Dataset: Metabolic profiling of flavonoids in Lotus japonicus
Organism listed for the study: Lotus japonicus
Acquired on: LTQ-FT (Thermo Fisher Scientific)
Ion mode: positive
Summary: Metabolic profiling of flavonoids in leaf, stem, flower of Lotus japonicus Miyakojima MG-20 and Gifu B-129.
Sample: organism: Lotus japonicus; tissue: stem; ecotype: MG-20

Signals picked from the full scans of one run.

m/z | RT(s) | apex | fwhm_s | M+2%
609.1811 | 2228 | 6.2e4 | 9 | 5
449.1780 | 2229 | 8.1e4 | 11 | -
810.9157 | 2230 | 9.2e4 | 38 | -
756.2703 | 2245 | 1.4e5 | 7 | 7
761.2258 | 2245 | 5.8e4 | 7 | 12
1225.3200 | 2247 | 3.9e4 | 6 | 20
721.2334 | 2248 | 2.2e5 | 9 | 8
303.0492 | 2248 | 9.1e4 | 4 | -
814.9873 | 2250 | 6.0e4 | 32 | -
303.0497 | 2252 | 1.8e5 | 5 | -
465.1022 | 2253 | 5.6e6 | 28 | 1
232.5514 | 2253 | 6.4e5 | 27 | -
466.0986 | 2253 | 1.3e5 | 28 | -
233.0530 | 2253 | 7.4e4 | 13 | -
667.2971 | 2253 | 7.0e4 | 8 | -
232.5498 | 2254 | 2.3e5 | 28 | -
627.1553 | 2254 | 5.2e4 | 9 | -
376.0380 | 2255 | 4.0e4 | 45 | -
303.0498 | 2255 | 2.3e5 | 21 | -
929.1974 | 2255 | 5.0e4 | 15 | 10
467.1059 | 2256 | 7.4e4 | 28 | -
951.1793 | 2260 | 3.6e5 | 34 | 14
716.1236 | 2260 | 7.0e4 | 20 | -
487.0846 | 2261 | 1.9e5 | 25 | -
983.1165 | 2261 | 7.3e4 | 33 | 19
991.1109 | 2261 | 6.5e4 | 33 | -
948.1707 | 2261 | 4.7e4 | 32 | -
816.9844 | 2266 | 5.3e4 | 33 | -
841.2754 | 2274 | 8.2e5 | 10 | 11
420.6386 | 2275 | 6.5e4 | 10 | -
433.1129 | 2275 | 5.4e4 | 10 | -
863.2574 | 2276 | 1.4e5 | 10 | 14
667.2970 | 2279 | 4.2e4 | 11 | -
378.0350 | 2291 | 3.9e4 | 34 | -
1125.6828 | 2292 | 3.9e4 | 50 | -
1124.6796 | 2296 | 1.1e5 | 50 | -
543.1835 | 2299 | 4.6e4 | 10 | -
538.2281 | 2300 | 4.7e4 | 10 | -
1123.6763 | 2308 | 1.6e5 | 51 | -
376.0379 | 2311 | 4.2e4 | 48 | -
737.1471 | 2320 | 6.3e4 | 8 | -
498.0917 | 2320 | 4.3e4 | 10 | -
974.2551 | 2320 | 3.9e4 | 8 | 19
479.1181 | 2321 | 1.5e6 | 10 | 2
979.2104 | 2321 | 4.0e5 | 10 | 16
501.1002 | 2321 | 2.0e5 | 15 | 3
479.1105 | 2321 | 2.0e5 | 10 | 12
239.5592 | 2321 | 1.6e5 | 9 | -
317.0654 | 2321 | 8.0e4 | 12 | -
239.5574 | 2321 | 6.8e4 | 9 | -
1011.1475 | 2321 | 5.2e4 | 9 | 20
635.2543 | 2325 | 5.1e4 | 11 | 4
667.2970 | 2330 | 5.9e5 | 10 | 7
333.6490 | 2330 | 4.5e4 | 9 | -
689.2790 | 2331 | 1.6e5 | 9 | 7
589.1913 | 2335 | 5.4e5 | 11 | 5
624.2284 | 2335 | 4.2e5 | 12 | 6
559.1809 | 2335 | 1.1e5 | 11 | -
879.1284 | 2335 | 4.4e4 | 15 | -
294.5960 | 2335 | 4.0e4 | 10 | -
629.1838 | 2336 | 2.8e5 | 12 | 6
580.0972 | 2337 | 9.2e4 | 13 | -
519.2070 | 2338 | 4.3e4 | 11 | -
378.0350 | 2339 | 4.1e4 | 120 | -
376.0380 | 2340 | 3.9e4 | 73 | -
1217.4115 | 2341 | 8.0e4 | 9 | 29
853.2752 | 2343 | 3.1e5 | 9 | 11
875.2572 | 2343 | 9.2e4 | 8 | 11
495.1835 | 2345 | 5.4e4 | 10 | -
490.2282 | 2347 | 7.9e4 | 11 | -
473.2016 | 2347 | 5.0e4 | 10 | -
333.0597 | 2348 | 6.8e4 | 6 | -
1116.3292 | 2349 | 4.4e4 | 9 | 15
465.1024 | 2351 | 1.7e6 | 11 | 2
232.5514 | 2351 | 1.8e5 | 10 | -
232.5497 | 2351 | 7.7e4 | 9 | -
951.1791 | 2354 | 3.8e5 | 11 | 14
333.0604 | 2354 | 1.0e5 | 10 | -
487.0845 | 2355 | 1.7e5 | 13 | -
667.2970 | 2357 | 3.1e5 | 10 | 7
689.2789 | 2359 | 6.0e4 | 9 | -
609.2803 | 2361 | 1.7e5 | 126 | -
879.1283 | 2361 | 6.0e4 | 12 | 10
580.0971 | 2361 | 4.6e4 | 9 | -
317.0653 | 2370 | 6.0e4 | 6 | -
479.1181 | 2371 | 1.1e6 | 9 | 2
979.2104 | 2371 | 2.5e5 | 8 | 14
501.1002 | 2371 | 1.6e5 | 11 | 2
479.1104 | 2371 | 1.4e5 | 10 | 12
239.5592 | 2371 | 1.0e5 | 8 | -
239.5576 | 2372 | 4.7e4 | 11 | -
949.1999 | 2376 | 9.0e4 | 7 | 19
746.3072 | 2377 | 8.7e4 | 10 | 7
711.2702 | 2377 | 5.1e4 | 9 | -
751.2625 | 2377 | 4.7e4 | 9 | 11
287.0547 | 2379 | 5.6e4 | 5 | -
224.5539 | 2381 | 1.5e5 | 10 | -
224.5523 | 2381 | 6.6e4 | 10 | -
692.1312 | 2381 | 6.4e4 | 9 | -
959.1209 | 2381 | 6.3e4 | 10 | 45
449.1075 | 2382 | 1.5e6 | 11 | 2
919.1893 | 2382 | 4.2e5 | 11 | 15
449.1010 | 2382 | 2.0e5 | 11 | 9
471.0896 | 2382 | 1.8e5 | 15 | 3
520.2322 | 2382 | 5.0e4 | 37 | -
951.1262 | 2383 | 8.4e4 | 10 | 14
287.0548 | 2383 | 6.8e4 | 7 | -
916.1808 | 2383 | 4.5e4 | 8 | -
509.1287 | 2397 | 5.2e4 | 8 | -
1125.6828 | 2397 | 3.9e4 | 20 | -
534.2477 | 2397 | 3.9e4 | 35 | -
997.3103 | 2399 | 5.9e4 | 11 | 12
435.0849 | 2401 | 1.1e5 | 5 | -
388.1601 | 2401 | 7.2e4 | 13 | -
303.0496 | 2401 | 6.7e4 | 5 | -
644.3120 | 2402 | 1.5e5 | 9 | 5
649.2674 | 2402 | 1.4e5 | 10 | 6
303.0497 | 2405 | 1.2e5 | 5 | -
435.0918 | 2406 | 2.3e6 | 13 | 2
436.0889 | 2406 | 6.2e4 | 13 | 16
923.0954 | 2406 | 3.9e4 | 14 | 21
217.5460 | 2407 | 2.5e5 | 12 | -
217.5446 | 2407 | 1.1e5 | 8 | -
891.1581 | 2409 | 3.4e5 | 16 | 13
931.0900 | 2409 | 4.1e4 | 15 | 44
457.0740 | 2413 | 1.1e5 | 20 | -
479.1182 | 2416 | 1.9e5 | 10 | 2
1122.3159 | 2423 | 6.2e4 | 10 | 23
1100.3339 | 2424 | 1.7e5 | 10 | 21
371.1311 | 2424 | 4.5e4 | 12 | -
668.2294 | 2424 | 4.3e4 | 9 | -
366.1758 | 2425 | 7.1e4 | 11 | -
224.5523 | 2428 | 6.9e4 | 9 | -
951.1266 | 2428 | 6.5e4 | 9 | -
449.1076 | 2429 | 1.5e6 | 9 | 2
919.1896 | 2429 | 3.1e5 | 10 | 14
471.0896 | 2429 | 1.8e5 | 15 | -
224.5539 | 2429 | 1.5e5 | 9 | -
449.1010 | 2430 | 1.9e5 | 9 | 10
287.0549 | 2430 | 5.5e4 | 9 | -
959.1211 | 2430 | 5.3e4 | 9 | 48
916.1811 | 2430 | 4.4e4 | 8 | -
376.0380 | 2445 | 4.1e4 | 57 | -
378.0350 | 2445 | 3.9e4 | 54 | -
479.1182 | 2447 | 1.5e5 | 11 | 2
501.1001 | 2448 | 4.3e4 | 11 | -
303.0493 | 2456 | 1.5e5 | 6 | -
224.5534 | 2457 | 1.7e5 | 5 | -
920.1930 | 2458 | 9.0e4 | 17 | 7
224.5539 | 2460 | 3.7e5 | 11 | -
692.1313 | 2460 | 7.5e4 | 16 | -
449.0959 | 2460 | 5.7e4 | 14 | -
916.1810 | 2460 | 5.6e4 | 15 | -
595.1656 | 2461 | 1.5e5 | 10 | 6
224.5525 | 2461 | 1.3e5 | 11 | -
451.1155 | 2461 | 4.5e4 | 14 | -
303.0498 | 2463 | 2.4e5 | 11 | -
450.1044 | 2464 | 7.6e4 | 14 | -
225.0556 | 2464 | 4.1e4 | 13 | -
449.1074 | 2465 | 3.3e6 | 13 | 1
919.1897 | 2465 | 1.9e5 | 17 | -
471.0896 | 2465 | 9.9e4 | 20 | -
951.1265 | 2465 | 7.2e4 | 17 | -
959.1209 | 2465 | 6.4e4 | 17 | -
916.6828 | 2465 | 5.6e4 | 15 | -
692.6330 | 2468 | 5.4e4 | 17 | -
919.1894 | 2486 | 9.3e4 | 9 | 14
471.0895 | 2486 | 7.4e4 | 12 | -
667.2969 | 2495 | 4.9e4 | 10 | 7
1353.6303 | 2523 | 1.2e5 | 10 | 26
943.5250 | 2524 | 5.3e4 | 10 | 18
634.1852 | 2525 | 4.7e4 | 9 | -
612.2033 | 2525 | 1.1e5 | 10 | 4
376.0379 | 2525 | 4.5e4 | 81 | -
419.0971 | 2544 | 4.3e5 | 11 | 2
859.1683 | 2544 | 1.5e5 | 10 | 13
441.0791 | 2544 | 7.3e4 | 12 | -
419.0915 | 2544 | 5.7e4 | 6 | 11
667.2970 | 2557 | 7.9e4 | 10 | 7
1267.5933 | 2559 | 4.8e4 | 9 | 26
1253.6141 | 2562 | 2.5e5 | 10 | 28
959.5202 | 2562 | 5.6e4 | 12 | 17
1275.5967 | 2563 | 4.7e4 | 11 | 29
376.0378 | 2564 | 4.0e4 | 4 | -
441.2458 | 2565 | 1.0e5 | 10 | -
1121.5726 | 2565 | 6.0e4 | 11 | 24
378.0350 | 2567 | 4.2e4 | 104 | -
1101.6944 | 2568 | 3.9e4 | 1287 | -
967.3431 | 2584 | 7.5e4 | 17 | 15
457.2067 | 2589 | 4.1e4 | 10 | -
804.3854 | 2590 | 5.4e4 | 8 | 11
787.3590 | 2590 | 5.0e4 | 8 | 9
463.1233 | 2610 | 1.0e5 | 11 | -
331.0810 | 2613 | 1.5e5 | 11 | -
515.1157 | 2613 | 9.3e4 | 9 | -
1007.2415 | 2613 | 4.5e4 | 8 | 16
459.2223 | 2614 | 1.0e5 | 10 | -
376.0379 | 2614 | 4.2e4 | 10 | 106
285.1694 | 2618 | 5.0e4 | 5 | -
482.2594 | 2619 | 2.1e5 | 10 | -
